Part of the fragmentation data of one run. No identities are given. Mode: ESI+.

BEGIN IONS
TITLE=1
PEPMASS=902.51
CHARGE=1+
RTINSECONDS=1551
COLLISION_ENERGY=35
902.26 999
416.06 38
885.40 31
884.49 27
578.15 16
398.11 9
740.12 7
END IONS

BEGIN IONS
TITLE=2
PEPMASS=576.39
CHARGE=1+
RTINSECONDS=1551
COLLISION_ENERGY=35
416.96 999
272.92 181
560.98 130
560.08 90
434.94 69
399.09 48
570.83 41
549.18 36
497.04 34
491.78 30
254.74 24
525.07 24
377.39 22
558.77 22
571.82 19
256.68 18
542.70 16
397.99 12
366.80 12
513.55 11
313.15 10
END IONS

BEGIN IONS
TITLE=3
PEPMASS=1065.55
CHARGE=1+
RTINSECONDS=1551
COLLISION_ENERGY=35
579.94 999
578.96 553
418.09 433
416.90 409
741.97 399
904.13 235
740.96 160
903.31 104
885.82 47
1048.01 43
399.79 25
324.55 25
435.04 25
706.03 24
398.98 23
723.80 22
1065.91 20
901.81 17
902.50 16
543.96 15
560.93 14
542.96 12
868.08 11
525.07 11
END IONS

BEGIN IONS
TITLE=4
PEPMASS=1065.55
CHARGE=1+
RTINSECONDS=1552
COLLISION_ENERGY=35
578.97 999
416.98 551
740.96 382
902.93 190
902.31 66
884.77 43
399.06 38
324.57 36
1046.92 21
486.48 20
434.98 20
704.85 16
543.10 16
561.05 15
525.03 13
722.93 11
END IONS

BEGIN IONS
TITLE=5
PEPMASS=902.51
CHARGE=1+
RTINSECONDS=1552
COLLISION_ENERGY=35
902.30 999
416.09 37
885.36 36
884.25 20
578.22 14
740.06 8
END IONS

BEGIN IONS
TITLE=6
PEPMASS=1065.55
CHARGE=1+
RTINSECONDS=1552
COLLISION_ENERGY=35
579.93 999
578.95 624
417.97 507
416.93 460
742.05 453
904.05 347
740.87 152
902.75 72
885.97 70
324.58 39
1047.95 37
903.44 27
578.13 23
486.33 22
885.07 22
706.05 22
399.98 20
325.71 20
434.94 18
487.65 17
398.79 13
525.89 13
561.93 12
1029.79 12
723.16 11
END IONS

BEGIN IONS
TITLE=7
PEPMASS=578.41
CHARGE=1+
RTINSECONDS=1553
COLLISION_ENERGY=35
578.18 999
417.09 9
END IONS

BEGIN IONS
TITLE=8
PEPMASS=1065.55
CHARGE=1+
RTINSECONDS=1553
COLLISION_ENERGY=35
578.95 999
416.93 596
740.92 396
903.04 211
902.38 55
885.09 34
324.56 30
399.02 29
434.95 24
561.07 22
1046.86 20
486.47 18
722.91 14
542.98 11
886.98 11
1028.85 11
END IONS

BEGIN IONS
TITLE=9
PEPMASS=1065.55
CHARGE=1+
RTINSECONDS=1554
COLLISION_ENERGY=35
579.99 999
579.00 602
418.09 508
741.98 446
416.95 437
904.09 303
740.94 169
903.19 109
885.97 67
1047.87 36
885.20 34
399.26 31
324.60 31
562.02 29
400.10 20
325.68 19
705.99 18
723.01 14
902.24 13
435.02 12
486.53 12
543.31 11
560.99 11
544.10 11
724.03 10
435.90 10
END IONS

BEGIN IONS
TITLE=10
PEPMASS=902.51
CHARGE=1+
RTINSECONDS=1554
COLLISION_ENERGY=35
902.23 999
415.99 47
885.36 25
884.37 22
578.15 18
398.08 8
740.13 5
END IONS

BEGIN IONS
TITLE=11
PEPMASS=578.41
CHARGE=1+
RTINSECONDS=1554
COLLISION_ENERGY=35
578.20 999
417.12 12
END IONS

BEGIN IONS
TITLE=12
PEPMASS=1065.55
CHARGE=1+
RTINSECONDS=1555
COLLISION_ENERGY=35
578.98 999
416.98 633
740.91 375
902.91 239
884.97 35
740.29 28
399.09 27
324.74 26
704.85 22
560.91 21
435.01 18
722.99 18
1047.05 16
486.38 15
1065.35 14
543.12 14
901.14 10
END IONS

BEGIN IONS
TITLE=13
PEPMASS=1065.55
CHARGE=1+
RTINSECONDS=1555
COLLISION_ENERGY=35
580.02 999
578.98 600
418.00 520
416.97 485
742.09 366
903.97 282
741.08 151
903.11 104
886.02 72
324.59 33
1047.97 31
398.89 30
486.41 29
561.93 21
399.85 19
435.21 18
560.82 16
436.06 15
544.10 14
724.08 14
705.47 13
706.17 11
885.11 10
END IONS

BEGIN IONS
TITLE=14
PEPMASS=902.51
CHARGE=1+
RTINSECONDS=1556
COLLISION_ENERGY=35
902.21 999
416.11 39
885.29 30
884.34 19
578.14 17
398.07 8
740.13 8
END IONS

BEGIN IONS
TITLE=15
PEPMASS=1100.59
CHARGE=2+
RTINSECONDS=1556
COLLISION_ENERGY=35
1083.48 999
665.08 851
647.07 388
484.82 279
1043.31 268
890.93 193
1082.79 175
1079.91 147
891.77 102
874.26 99
823.99 84
970.21 83
745.29 81
606.82 80
1064.83 76
892.51 75
879.98 71
875.08 71
1091.76 60
683.11 57
831.86 53
648.04 51
711.91 50
355.97 50
938.73 50
1081.94 45
503.69 40
940.48 38
END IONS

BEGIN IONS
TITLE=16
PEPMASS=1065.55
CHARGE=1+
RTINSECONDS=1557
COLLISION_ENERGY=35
578.99 999
416.90 578
740.90 344
902.92 250
885.03 42
399.01 41
901.97 22
1046.95 20
434.98 18
561.13 18
486.35 17
543.09 17
324.86 17
723.02 13
1065.21 12
324.12 10
END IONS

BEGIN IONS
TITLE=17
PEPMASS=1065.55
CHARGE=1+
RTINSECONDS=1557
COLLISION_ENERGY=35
579.96 999
578.91 636
417.99 543
416.97 494
742.04 473
904.02 324
740.96 141
902.83 70
886.04 47
324.55 32
885.20 30
400.05 29
436.06 28
724.12 25
398.79 22
486.61 21
1047.96 20
561.92 18
325.69 15
434.88 13
560.86 13
888.06 12
544.02 10
END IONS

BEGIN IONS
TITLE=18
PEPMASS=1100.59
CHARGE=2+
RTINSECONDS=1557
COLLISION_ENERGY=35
1083.34 999
665.02 922
1100.21 838
1065.08 564
646.97 557
891.15 460
1043.22 365
938.21 188
939.26 155
874.22 115
858.78 99
970.18 95
1082.06 92
1084.15 86
902.59 86
988.16 80
872.36 76
485.05 76
1073.44 64
745.99 61
605.26 60
967.27 56
504.46 56
891.95 54
371.08 53
666.06 52
662.81 48
683.32 45
END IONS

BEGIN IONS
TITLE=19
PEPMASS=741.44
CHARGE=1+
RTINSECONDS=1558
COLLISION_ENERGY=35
578.95 999
435.06 111
272.84 42
416.98 40
741.28 33
723.05 27
705.06 19
254.86 16
399.02 15
END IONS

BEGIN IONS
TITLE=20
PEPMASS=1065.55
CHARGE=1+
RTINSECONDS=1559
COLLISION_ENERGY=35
578.91 999
416.96 580
741.11 352
902.97 197
740.50 75
902.33 51
398.99 40
885.06 38
324.66 30
705.00 25
1046.83 24
542.98 19
434.98 17
486.14 13
560.99 13
1065.35 13
END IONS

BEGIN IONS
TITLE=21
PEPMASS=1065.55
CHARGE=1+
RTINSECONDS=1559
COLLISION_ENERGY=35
580.07 999
578.97 659
417.96 552
416.95 504
742.05 496
903.86 363
741.00 230
902.78 67
885.90 62
1047.93 41
324.59 32
399.17 29
723.95 27
486.63 25
706.10 24
400.02 19
562.15 19
398.30 18
885.07 16
434.79 15
704.89 11
END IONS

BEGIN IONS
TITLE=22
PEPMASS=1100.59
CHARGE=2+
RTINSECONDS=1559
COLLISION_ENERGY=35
485.13 999
646.96 975
665.15 726
1043.24 705
664.47 676
970.15 533
1083.29 489
1081.82 434
606.05 255
1064.84 245
1100.27 210
1065.57 206
778.19 176
338.84 171
954.37 165
1055.15 162
1079.18 152
891.72 151
340.89 130
355.98 124
922.07 112
875.09 109
514.35 106
1468.27 106
916.37 102
569.54 93
890.94 92
874.44 82
END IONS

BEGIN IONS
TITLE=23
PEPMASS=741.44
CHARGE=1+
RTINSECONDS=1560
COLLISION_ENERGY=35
578.98 999
434.92 107
272.91 42
741.27 42
416.91 31
254.88 20
723.00 20
705.23 14
END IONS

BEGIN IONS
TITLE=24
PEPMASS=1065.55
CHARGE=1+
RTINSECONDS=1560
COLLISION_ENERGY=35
578.92 999
416.99 591
740.94 365
903.00 257
884.97 46
324.60 31
398.96 31
1046.97 24
561.07 22
704.94 22
543.16 21
435.05 20
1065.34 19
486.42 17
902.15 16
886.90 11
END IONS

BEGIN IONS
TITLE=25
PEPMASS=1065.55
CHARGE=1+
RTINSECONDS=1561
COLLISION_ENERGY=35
580.03 999
579.12 803
418.06 552
416.95 467
741.98 448
903.95 417
741.12 282
886.07 74
902.81 69
1047.94 68
578.31 59
324.54 39
562.06 32
723.28 24
398.97 23
400.07 22
486.60 21
544.16 20
495.78 17
706.08 17
436.07 13
1029.86 12
724.14 12
1065.44 12
485.78 11
END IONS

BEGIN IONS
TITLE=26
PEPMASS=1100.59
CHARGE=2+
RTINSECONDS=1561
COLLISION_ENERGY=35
665.06 999
1083.32 978
647.02 854
485.23 641
1065.24 521
890.96 436
892.48 436
513.91 430
1472.53 426
970.24 406
1081.90 370
1074.93 327
834.05 281
777.17 281
663.81 260
873.68 254
1043.20 253
1057.44 223
486.23 195
1073.18 190
391.13 188
1100.79 186
875.13 179
809.94 179
607.97 151
744.98 142
730.19 132
1037.13 130
END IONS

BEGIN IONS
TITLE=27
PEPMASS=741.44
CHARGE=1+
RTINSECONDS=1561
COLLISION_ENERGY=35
578.98 999
435.04 100
741.27 52
272.96 41
417.05 36
723.05 21
705.06 19
254.99 18
398.98 12
END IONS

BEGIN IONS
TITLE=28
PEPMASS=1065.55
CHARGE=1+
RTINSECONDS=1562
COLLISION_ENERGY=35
578.98 999
416.96 609
740.98 350
902.82 269
885.09 44
740.34 38
324.65 37
399.03 31
1065.29 27
1047.05 20
435.12 20
486.54 20
704.95 19
560.89 17
722.88 16
543.16 11
END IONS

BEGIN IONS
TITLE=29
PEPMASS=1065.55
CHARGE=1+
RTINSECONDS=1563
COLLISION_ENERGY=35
579.98 999
578.96 606
418.06 522
416.98 494
742.10 444
903.97 282
741.06 270
886.13 65
400.00 62
902.73 58
1047.91 52
434.93 29
486.29 27
903.35 25
324.46 23
398.86 22
706.02 22
325.65 20
486.92 19
885.37 19
436.05 17
704.95 17
544.11 14
487.77 12
649.37 11
723.83 11
888.02 10
END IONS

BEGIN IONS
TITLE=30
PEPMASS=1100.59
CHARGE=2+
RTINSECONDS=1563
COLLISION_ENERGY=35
1083.30 999
665.11 507
646.92 480
485.18 464
1082.15 391
891.31 371
1073.59 305
1065.27 236
632.62 180
1100.36 162
1620.32 159
834.12 155
937.90 154
970.05 135
1286.67 131
817.47 128
666.12 123
614.01 120
1064.59 111
1285.55 105
1042.79 97
584.50 86
616.98 79
915.31 76
763.38 69
876.79 58
921.63 53
777.62 53
END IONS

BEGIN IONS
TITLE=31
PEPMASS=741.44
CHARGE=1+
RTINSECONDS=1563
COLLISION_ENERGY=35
579.02 999
434.93 103
741.19 101
416.95 44
273.01 42
723.03 25
254.98 19
705.02 17
399.01 12
END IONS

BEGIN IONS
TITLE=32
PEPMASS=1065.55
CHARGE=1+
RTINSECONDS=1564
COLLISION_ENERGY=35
578.95 999
417.03 561
740.90 351
902.85 258
885.02 46
398.93 29
324.69 29
434.99 18
1065.45 18
1046.90 17
486.55 16
704.92 15
561.25 14
722.84 11
543.07 10
END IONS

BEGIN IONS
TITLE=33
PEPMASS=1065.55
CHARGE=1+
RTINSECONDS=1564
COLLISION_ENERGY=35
579.98 999
579.04 821
417.95 618
416.98 534
903.95 443
742.08 431
741.09 226
902.78 83
885.74 54
399.00 39
723.95 38
324.61 33
706.07 28
486.34 27
400.18 24
435.94 23
562.01 22
1048.23 22
434.87 16
1065.51 16
415.99 16
560.91 14
526.16 13
544.04 12
524.86 12
543.11 11
487.37 11
END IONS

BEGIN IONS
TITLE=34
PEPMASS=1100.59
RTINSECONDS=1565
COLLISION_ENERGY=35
1083.30 999
664.99 503
1065.05 493
484.88 424
647.04 381
1100.53 286
891.26 219
892.16 207
1091.45 124
970.32 124
1057.54 107
1082.25 106
778.01 93
607.14 86
1043.22 85
637.09 77
874.12 62
1002.37 55
371.87 54
850.97 50
939.13 49
857.46 47
937.96 46
1049.74 41
669.02 39
746.85 39
543.13 39
664.03 37
END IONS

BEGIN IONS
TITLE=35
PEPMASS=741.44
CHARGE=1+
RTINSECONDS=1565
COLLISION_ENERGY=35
579.01 999
741.19 204
434.96 96
416.97 42
272.93 41
723.02 28
705.11 17
254.84 16
END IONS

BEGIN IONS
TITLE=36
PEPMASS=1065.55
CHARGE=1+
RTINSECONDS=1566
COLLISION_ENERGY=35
578.93 999
416.97 623
740.95 336
902.92 236
740.32 44
885.16 40
398.97 37
1047.07 35
324.65 22
902.28 22
434.93 22
704.88 19
560.91 19
722.98 16
486.60 15
525.01 11
END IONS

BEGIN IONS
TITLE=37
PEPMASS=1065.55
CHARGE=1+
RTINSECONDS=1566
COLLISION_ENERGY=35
580.05 999
578.97 712
417.96 544
416.89 457
741.96 446
904.05 299
741.11 223
903.19 122
885.93 78
400.07 41
705.63 34
1048.08 33
398.89 31
324.63 29
723.99 22
435.05 18
562.12 17
436.06 16
486.61 15
560.97 14
1030.09 13
526.14 13
1047.32 12
888.00 11
485.82 10
END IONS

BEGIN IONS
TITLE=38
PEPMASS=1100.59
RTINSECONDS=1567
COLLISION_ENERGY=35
664.89 999
1083.22 764
1065.00 546
1043.31 429
647.04 428
484.89 412
1082.01 359
937.78 284
892.03 282
1100.51 236
1073.49 160
1095.75 120
954.57 109
632.21 107
940.05 90
988.25 81
777.18 76
778.20 73
841.93 68
1092.22 62
504.54 60
597.72 55
970.21 51
744.05 48
917.26 47
1084.00 45
712.34 42
608.08 41
END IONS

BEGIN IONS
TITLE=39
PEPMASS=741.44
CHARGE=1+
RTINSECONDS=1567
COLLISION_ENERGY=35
579.00 999
741.21 295
434.94 114
417.01 46
272.88 39
723.00 24
705.02 19
254.92 18
END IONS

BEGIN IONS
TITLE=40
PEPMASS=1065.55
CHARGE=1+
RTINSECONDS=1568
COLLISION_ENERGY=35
579.02 999
416.99 749
740.86 437
902.85 336
578.39 126
884.97 61
324.57 39
399.16 29
722.97 23
1046.74 22
560.93 21
704.90 19
435.03 18
886.96 15
543.08 12
1029.11 11
END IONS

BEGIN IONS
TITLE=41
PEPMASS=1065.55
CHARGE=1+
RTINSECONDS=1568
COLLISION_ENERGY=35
580.03 999
579.11 833
418.02 611
416.90 493
742.05 449
904.01 368
741.09 210
903.08 130
1047.88 62
886.08 61
399.12 42
324.56 27
435.08 27
486.48 25
544.14 25
723.76 21
400.09 21
562.09 20
435.90 16
705.28 15
888.11 14
705.96 14
325.52 12
1030.15 12
1065.15 12
561.15 11
901.82 11
525.88 10
END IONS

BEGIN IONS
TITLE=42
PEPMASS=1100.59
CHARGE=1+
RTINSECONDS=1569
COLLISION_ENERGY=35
1083.37 999
664.99 776
891.10 708
485.05 445
1065.12 427
647.11 427
1100.20 279
970.33 267
1043.56 266
892.10 227
1042.93 191
1079.93 156
842.36 142
1082.01 133
727.19 115
631.93 104
662.65 98
890.15 96
534.86 96
1038.97 88
920.13 81
372.03 76
712.99 76
579.23 73
922.21 73
606.90 71
617.26 69
486.17 67
END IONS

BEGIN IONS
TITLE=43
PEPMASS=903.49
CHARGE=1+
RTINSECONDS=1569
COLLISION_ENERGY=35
740.99 999
416.96 528
579.03 333
272.92 105
903.25 93
399.06 78
434.94 33
597.10 25
561.04 20
723.10 17
254.90 15
885.11 13
867.15 12
543.02 10
END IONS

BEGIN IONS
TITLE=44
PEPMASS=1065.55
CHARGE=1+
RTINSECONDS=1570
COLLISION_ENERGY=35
578.96 999
416.89 627
741.09 344
902.95 247
885.04 49
740.41 42
399.06 34
434.96 28
324.67 25
902.13 24
704.96 21
560.89 18
722.95 17
901.16 16
486.27 15
542.96 15
1046.95 14
END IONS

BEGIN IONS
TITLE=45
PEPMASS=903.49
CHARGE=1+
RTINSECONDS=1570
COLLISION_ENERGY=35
740.98 999
416.96 497
579.01 303
272.88 99
398.92 98
903.30 68
578.40 39
596.92 32
434.85 29
723.03 20
561.00 17
884.96 15
254.94 14
867.10 12
END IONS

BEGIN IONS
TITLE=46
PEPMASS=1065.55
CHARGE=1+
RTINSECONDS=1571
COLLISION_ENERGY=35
579.98 999
578.93 630
417.99 478
416.98 427
741.93 371
903.90 263
740.94 173
903.07 110
885.90 46
398.96 36
435.17 26
324.54 25
1047.87 21
705.70 20
399.94 19
724.01 19
486.35 17
561.91 14
560.92 13
884.98 12
887.76 12
1030.21 12
543.94 11
END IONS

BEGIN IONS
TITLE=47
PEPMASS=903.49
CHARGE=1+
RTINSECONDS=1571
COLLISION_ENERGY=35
742.11 999
741.47 608
418.00 508
580.08 397
416.96 378
579.07 217
272.84 113
273.97 77
399.04 62
399.95 60
598.00 33
723.90 31
886.00 28
740.28 27
561.94 26
867.91 22
903.22 19
435.09 18
543.96 17
596.98 16
435.95 14
726.01 14
254.91 12
706.03 11
END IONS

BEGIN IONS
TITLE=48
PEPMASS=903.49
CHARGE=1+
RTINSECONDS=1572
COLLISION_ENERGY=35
741.09 999
416.98 488
579.05 306
272.93 106
398.91 79
578.40 40
903.31 37
434.90 30
596.92 29
254.98 18
561.09 17
884.88 13
543.05 13
723.21 12
867.06 12
END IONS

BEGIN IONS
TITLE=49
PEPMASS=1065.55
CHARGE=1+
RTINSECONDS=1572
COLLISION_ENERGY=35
578.98 999
416.95 608
741.07 338
903.04 211
740.43 61
902.31 33
885.07 31
324.67 25
399.06 24
1047.05 24
704.94 19
435.00 18
560.98 17
486.37 16
542.95 16
1065.37 14
END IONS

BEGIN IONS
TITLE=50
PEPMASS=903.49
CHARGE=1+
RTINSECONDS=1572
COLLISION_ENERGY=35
742.04 999
417.96 392
580.08 322
741.32 312
416.96 299
578.99 124
272.91 82
400.14 70
273.95 66
740.51 41
398.93 40
597.96 29
561.99 20
434.99 17
886.15 17
868.06 16
435.98 15
723.90 15
544.13 13
END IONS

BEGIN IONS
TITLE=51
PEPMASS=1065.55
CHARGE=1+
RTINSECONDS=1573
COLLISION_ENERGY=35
580.01 999
578.94 636
418.04 463
416.95 454
742.07 307
904.10 267
741.23 206
903.32 123
886.14 50
398.89 47
1048.06 37
706.04 35
487.15 30
324.64 30
400.12 27
723.93 25
561.11 21
562.00 19
435.99 18
885.09 15
1065.40 15
486.07 14
902.40 13
1030.17 12
542.95 12
527.64 10
END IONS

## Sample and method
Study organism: Solanum lycopersicum
Acquired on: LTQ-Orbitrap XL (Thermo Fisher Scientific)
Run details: cultivar: Micro-Tom; organism: Solanum lycopersicum; tissue: fruit; ecotype: Micro-Tom; dev stage: stage 2 fruit
Study: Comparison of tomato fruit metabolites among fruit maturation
